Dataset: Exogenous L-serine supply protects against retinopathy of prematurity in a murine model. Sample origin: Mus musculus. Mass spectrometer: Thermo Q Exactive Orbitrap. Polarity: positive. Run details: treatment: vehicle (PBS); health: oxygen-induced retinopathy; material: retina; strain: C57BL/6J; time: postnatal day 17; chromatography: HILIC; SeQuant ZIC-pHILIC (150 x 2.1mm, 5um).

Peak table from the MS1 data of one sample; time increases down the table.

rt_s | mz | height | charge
189 | 448.3410 | 2.0e5 | -
189 | 224.0214 | 1.9e5 | -
189 | 424.3407 | 1.8e5 | 1
189 | 326.2524 | 1.0e5 | -
189 | 208.0694 | 9.3e4 | -
189 | 537.0989 | 8.9e4 | -
189 | 466.3280 | 7.9e4 | -
189 | 199.1686 | 7.5e4 | -
189 | 212.0191 | 6.4e4 | -
191 | 207.1584 | 1.7e5 | -
191 | 163.1323 | 1.7e5 | -
191 | 422.3251 | 5.5e4 | -
191 | 149.0957 | 3.5e4 | -
192 | 553.1178 | 2.0e5 | 1
192 | 276.1376 | 2.0e5 | -
192 | 140.1430 | 1.9e5 | -
192 | 570.2813 | 1.3e5 | 1
192 | 255.1581 | 1.2e5 | -
192 | 298.9199 | 1.0e5 | -
192 | 388.2251 | 9.8e4 | -
192 | 238.0625 | 8.7e4 | -
192 | 231.9502 | 7.9e4 | -
192 | 174.1484 | 7.8e4 | -
192 | 245.9656 | 7.5e4 | -
192 | 218.9548 | 4.4e4 | -
192 | 341.3041 | 4.0e4 | -
192 | 546.3537 | 4.0e4 | -
194 | 482.3229 | 2.6e5 | 1
194 | 325.1061 | 2.2e5 | -
194 | 396.3096 | 1.4e5 | -
194 | 359.0813 | 9.9e4 | -
194 | 438.2965 | 9.4e4 | -
194 | 233.1165 | 8.6e4 | -
194 | 284.0267 | 7.1e4 | -
194 | 480.3075 | 7.0e4 | -
194 | 341.0710 | 6.6e4 | -
194 | 420.3306 | 3.8e4 | -
194 | 329.1132 | 3.6e4 | -
194 | 101.0599 | 3.1e4 | -
195 | 258.1149 | 2.4e5 | 1
